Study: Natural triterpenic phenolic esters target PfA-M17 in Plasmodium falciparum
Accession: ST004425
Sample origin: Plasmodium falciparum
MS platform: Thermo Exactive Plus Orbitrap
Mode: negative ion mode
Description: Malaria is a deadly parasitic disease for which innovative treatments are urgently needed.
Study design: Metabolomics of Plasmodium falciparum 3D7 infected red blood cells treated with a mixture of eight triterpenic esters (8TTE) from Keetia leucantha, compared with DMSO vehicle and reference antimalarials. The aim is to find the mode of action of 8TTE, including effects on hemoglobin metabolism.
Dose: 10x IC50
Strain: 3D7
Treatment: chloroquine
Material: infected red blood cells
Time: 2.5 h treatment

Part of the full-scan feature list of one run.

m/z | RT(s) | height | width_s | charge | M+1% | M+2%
159.157 | 893 | 4.2e5 | 9 | - | - | -
384.237 | 894 | 1.5e6 | 6 | 1 | 22 | -
141.091 | 894 | 1.1e6 | 16 | - | - | -
327.197 | 894 | 6.5e5 | 5 | 1 | 17 | -
357.047 | 894 | 3.9e5 | 7 | - | - | -
240.159 | 895 | 1.0e6 | 9 | 1 | 17 | -
186.076 | 895 | 4.8e5 | 6 | - | - | -
264.136 | 895 | 8.4e5 | 17 | - | - | -
201.076 | 895 | 3.3e5 | 8 | - | - | -
386.253 | 896 | 1.6e6 | 5 | 1 | 20 | -
329.279 | 896 | 1.2e6 | 31 | 1 | 21 | -
317.195 | 896 | 5.3e5 | 7 | 1 | 18 | -
174.959 | 896 | 4.0e5 | 9 | - | - | -
226.144 | 897 | 2.7e6 | 9 | 1 | 15 | -
286.165 | 897 | 1.5e6 | 7 | 1 | 15 | 12
139.076 | 897 | 8.2e5 | 8 | - | - | -
258.133 | 897 | 5.0e5 | 29 | - | - | -
390.248 | 897 | 4.0e5 | 6 | - | - | -
273.181 | 897 | 3.8e5 | 25 | - | - | -
330.263 | 897 | 3.6e5 | 42 | - | - | -
165.018 | 898 | 3.2e6 | 2 | - | - | -
191.019 | 900 | 3.5e6 | 5 | - | - | -
144.102 | 900 | 1.0e6 | 15 | - | - | -
159.105 | 900 | 5.8e5 | 7 | - | - | -
303.191 | 901 | 3.1e6 | 14 | 1 | 16 | -
166.022 | 901 | 6.5e5 | 5 | - | - | -
227.175 | 901 | 7.5e5 | 38 | - | - | -
204.123 | 901 | 5.1e5 | 15 | 1 | 10 | -
341.243 | 902 | 1.1e6 | 18 | 1 | 22 | -
171.102 | 902 | 3.5e5 | 11 | - | - | -
142.123 | 903 | 2.7e6 | 17 | 1 | 11 | -
173.076 | 903 | 4.0e5 | 3 | - | - | -
174.959 | 903 | 4.9e5 | 11 | - | - | -
144.066 | 904 | 2.7e6 | 2 | 1 | 16 | -
355.331 | 904 | 2.3e6 | 10 | 1 | 23 | -
258.206 | 904 | 1.4e6 | 10 | - | - | -
401.336 | 904 | 1.1e6 | 12 | 1 | 27 | -
173.077 | 904 | 7.9e5 | 3 | - | - | -
174.953 | 904 | 7.4e5 | 6 | - | - | -
290.196 | 904 | 5.3e5 | 15 | 1 | 17 | -
329.243 | 904 | 3.3e5 | 18 | - | - | -
191.019 | 905 | 3.0e6 | 24 | - | - | -
156.945 | 905 | 2.8e6 | 4 | - | - | -
299.232 | 905 | 1.0e6 | 14 | - | - | -
344.243 | 905 | 6.6e5 | 31 | - | - | -
247.117 | 905 | 7.7e5 | 7 | 1 | 14 | -
333.190 | 905 | 5.4e5 | 7 | 1 | 17 | -
372.201 | 905 | 4.6e5 | 8 | 1 | 20 | -
145.089 | 905 | 4.5e5 | 2 | - | - | -
402.248 | 906 | 1.5e6 | 10 | 1 | 24 | -
347.169 | 906 | 1.9e6 | 5 | 1 | 18 | -
371.026 | 906 | 5.3e5 | 6 | - | - | -
143.071 | 907 | 2.8e6 | 8 | 1 | 7 | 20
225.112 | 907 | 2.6e6 | 6 | 1 | 13 | -
529.420 | 907 | 2.6e6 | 7 | 1 | 28 | -
372.901 | 907 | 1.9e6 | 30 | - | - | -
473.321 | 907 | 9.5e5 | 7 | 1 | 24 | -
319.175 | 907 | 9.4e5 | 5 | 1 | 18 | -
272.222 | 907 | 4.1e5 | 17 | - | - | -
434.237 | 907 | 3.5e5 | 9 | 1 | 22 | -
359.253 | 907 | 2.0e6 | 12 | 1 | 20 | -
501.425 | 907 | 6.8e5 | 7 | 1 | 27 | -
285.253 | 907 | 6.2e5 | 9 | - | - | -
291.180 | 907 | 4.9e5 | 6 | - | - | -
255.084 | 907 | 4.1e5 | 7 | - | - | -
418.243 | 907 | 3.7e5 | 12 | - | - | -
332.243 | 907 | 3.6e5 | 10 | - | - | -
342.011 | 907 | 3.6e5 | 6 | - | - | -
500.405 | 907 | 3.3e5 | 6 | 1 | 28 | -
345.274 | 908 | 3.2e6 | 9 | 1 | 18 | -
374.253 | 908 | 5.8e5 | 11 | 1 | 20 | -
301.248 | 908 | 4.3e5 | 16 | 1 | 20 | -
570.846 | 908 | 3.8e5 | 16 | - | - | -
188.092 | 909 | 3.5e6 | 3 | 1 | 10 | -
357.274 | 909 | 3.6e5 | 11 | - | - | -
227.089 | 909 | 3.2e5 | 7 | - | - | -
355.259 | 909 | 3.0e6 | 10 | 1 | 22 | -
175.096 | 909 | 2.4e6 | 2 | - | - | -
391.308 | 909 | 1.2e6 | 10 | 1 | 20 | 33
287.196 | 909 | 7.9e5 | 10 | 1 | 18 | -
360.237 | 909 | 3.5e5 | 17 | - | - | -
191.091 | 910 | 3.3e6 | 16 | - | - | -
331.259 | 910 | 6.9e5 | 9 | 1 | 17 | -
335.209 | 910 | 4.2e5 | 10 | 1 | 18 | 34
394.882 | 910 | 8.8e5 | 13 | - | - | -
217.070 | 911 | 3.3e6 | 2 | - | - | -
196.937 | 911 | 2.1e6 | 15 | - | - | -
278.940 | 911 | 5.0e5 | 9 | - | - | -
201.076 | 911 | 3.7e5 | 7 | - | - | -
169.047 | 911 | 1.1e6 | 22 | 1 | 7 | -
142.087 | 911 | 7.6e5 | 8 | - | - | -
256.958 | 913 | 5.1e5 | 14 | - | - | -
214.180 | 913 | 3.1e6 | 25 | - | - | -
202.107 | 913 | 1.3e6 | 8 | 1 | 10 | -
189.076 | 913 | 1.2e6 | 6 | 1 | 9 | -
256.227 | 913 | 9.3e5 | 13 | - | - | -
159.065 | 914 | 3.5e6 | 6 | 1 | 7 | -
128.107 | 914 | 5.6e5 | 7 | - | - | -
388.232 | 914 | 4.9e5 | 12 | 1 | 19 | -
154.123 | 917 | 3.5e6 | 3 | - | - | -
137.024 | 917 | 2.9e6 | 2 | - | - | -
302.232 | 917 | 1.1e6 | 8 | 1 | 17 | -
172.097 | 918 | 2.1e6 | 13 | 1 | 10 | -
300.216 | 918 | 1.2e6 | 7 | 1 | 18 | -
169.086 | 918 | 5.8e5 | 7 | 1 | 10 | -
247.117 | 920 | 4.4e5 | 7 | - | - | -
290.159 | 920 | 1.8e6 | 7 | 1 | 12 | -
171.065 | 920 | 9.7e5 | 8 | 1 | 11 | -
182.117 | 920 | 8.1e5 | 9 | 1 | 11 | -
230.138 | 920 | 7.8e5 | 8 | 1 | 15 | -
203.091 | 920 | 6.9e5 | 16 | 1 | 13 | -
266.115 | 920 | 5.6e5 | 6 | - | - | -
268.227 | 920 | 4.6e5 | 12 | - | - | -
228.123 | 920 | 3.8e5 | 8 | - | - | -
434.274 | 920 | 3.4e5 | 7 | 1 | 28 | -
286.165 | 921 | 2.6e6 | 14 | 1 | 16 | -
375.248 | 921 | 8.2e5 | 8 | - | - | -
137.060 | 921 | 6.2e5 | 9 | - | - | -
332.170 | 921 | 4.0e5 | 8 | 1 | 17 | -
392.264 | 922 | 7.7e5 | 14 | 1 | 25 | -
406.243 | 922 | 7.3e5 | 12 | 1 | 20 | -
420.258 | 923 | 1.6e6 | 14 | 1 | 22 | -
185.081 | 923 | 1.5e6 | 3 | - | - | -
334.222 | 923 | 7.6e5 | 12 | 1 | 19 | -
404.263 | 923 | 7.1e5 | 7 | 1 | 23 | -
292.175 | 923 | 5.3e5 | 14 | 1 | 16 | -
283.150 | 923 | 5.2e5 | 13 | - | - | -
406.279 | 924 | 8.9e5 | 14 | 1 | 24 | -
284.143 | 924 | 1.2e6 | 13 | 1 | 14 | -
390.248 | 925 | 3.6e6 | 5 | 1 | 19 | 2
191.091 | 925 | 2.5e6 | 7 | - | - | -
162.981 | 925 | 7.9e5 | 5 | - | - | -
200.128 | 925 | 7.7e5 | 15 | 1 | 16 | -
168.102 | 925 | 7.0e5 | 10 | 1 | 10 | -
372.237 | 925 | 5.0e5 | 8 | 1 | 26 | -
118.992 | 925 | 3.3e5 | 5 | - | - | -
369.274 | 925 | 3.2e5 | 13 | 1 | 26 | -
158.118 | 925 | 2.6e6 | 13 | 1 | 9 | -
521.981 | 925 | 5.1e5 | 6 | 1 | 14 | -
350.217 | 925 | 3.3e5 | 12 | - | - | -
185.081 | 926 | 3.5e6 | 3 | 1 | 9 | -
491.332 | 926 | 8.4e5 | 6 | 1 | 31 | -
432.258 | 927 | 6.7e5 | 6 | 1 | 23 | -
290.167 | 927 | 4.4e5 | 20 | - | - | -
482.959 | 928 | 6.5e5 | 6 | 1 | 10 | -
246.164 | 928 | 6.1e5 | 9 | - | - | -
138.092 | 928 | 4.1e5 | 9 | - | - | -
264.951 | 929 | 2.7e6 | 5 | 1 | 4 | -
141.091 | 929 | 1.1e6 | 9 | - | - | -
208.133 | 929 | 7.8e5 | 7 | 1 | 15 | -
135.044 | 929 | 7.1e5 | 5 | - | - | -
246.176 | 929 | 5.8e5 | 9 | - | - | -
289.164 | 929 | 2.8e6 | 20 | - | - | -
186.112 | 929 | 2.6e6 | 6 | 1 | 9 | -
214.144 | 929 | 2.4e6 | 8 | 1 | 12 | -
302.196 | 929 | 7.0e5 | 10 | 1 | 17 | -
196.133 | 929 | 4.7e5 | 6 | 1 | 12 | -
184.097 | 930 | 6.2e5 | 4 | - | - | -
300.180 | 930 | 1.1e6 | 8 | 1 | 19 | -
258.170 | 930 | 6.8e5 | 9 | 1 | 14 | -
264.136 | 930 | 6.4e5 | 24 | 1 | 14 | 35
318.190 | 931 | 4.9e5 | 21 | 1 | 16 | -
300.253 | 932 | 1.5e6 | 9 | 1 | 19 | 2
355.295 | 934 | 3.7e5 | 13 | 1 | 22 | -
681.949 | 935 | 3.5e5 | 6 | 1 | 12 | -
288.144 | 935 | 5.7e5 | 7 | 1 | 13 | -
397.305 | 936 | 4.8e5 | 12 | 1 | 27 | -
337.284 | 936 | 3.9e5 | 12 | 1 | 24 | -
357.274 | 937 | 6.5e5 | 15 | 1 | 21 | -
297.253 | 937 | 3.6e5 | 12 | 1 | 17 | -
533.414 | 937 | 5.2e5 | 12 | 1 | 32 | 5
314.196 | 938 | 4.4e5 | 20 | 1 | 18 | -
404.263 | 941 | 3.3e6 | 6 | 1 | 21 | 2
386.253 | 941 | 4.0e5 | 7 | 1 | 24 | -
365.279 | 941 | 3.4e5 | 6 | 1 | 22 | -
411.394 | 942 | 7.6e5 | 11 | 1 | 30 | 4
298.237 | 943 | 3.4e6 | 7 | 1 | 19 | 1
545.415 | 943 | 7.6e5 | 5 | 1 | 31 | 5
285.253 | 943 | 5.2e5 | 18 | 1 | 17 | -
271.201 | 943 | 3.6e5 | 7 | 1 | 18 | -
256.227 | 943 | 2.6e6 | 7 | 1 | 16 | 1
258.133 | 946 | 4.3e5 | 7 | 1 | 14 | -
332.206 | 947 | 6.2e5 | 18 | 1 | 19 | -
283.238 | 947 | 4.8e5 | 13 | 1 | 17 | -
272.222 | 951 | 1.4e6 | 8 | 1 | 16 | -
345.238 | 952 | 1.4e6 | 18 | - | - | -
270.206 | 953 | 1.5e6 | 9 | 1 | 17 | 1
401.337 | 955 | 6.7e5 | 23 | - | - | -
260.185 | 956 | 3.4e5 | 20 | 1 | 14 | -
415.352 | 957 | 2.5e6 | 22 | 1 | 25 | 3
355.331 | 957 | 8.1e5 | 21 | 1 | 22 | 2
391.308 | 957 | 4.7e5 | 21 | 1 | 24 | 31
356.206 | 957 | 7.7e5 | 8 | 1 | 19 | -
296.185 | 957 | 7.0e5 | 9 | 1 | 17 | -
300.216 | 957 | 6.9e5 | 15 | 1 | 16 | -
268.227 | 958 | 1.0e6 | 9 | 1 | 16 | -
254.211 | 959 | 7.7e5 | 7 | 1 | 16 | -
302.196 | 960 | 4.5e5 | 16 | 1 | 17 | -
304.175 | 960 | 4.1e5 | 9 | 1 | 15 | -
274.165 | 961 | 1.9e6 | 18 | 1 | 14 | -
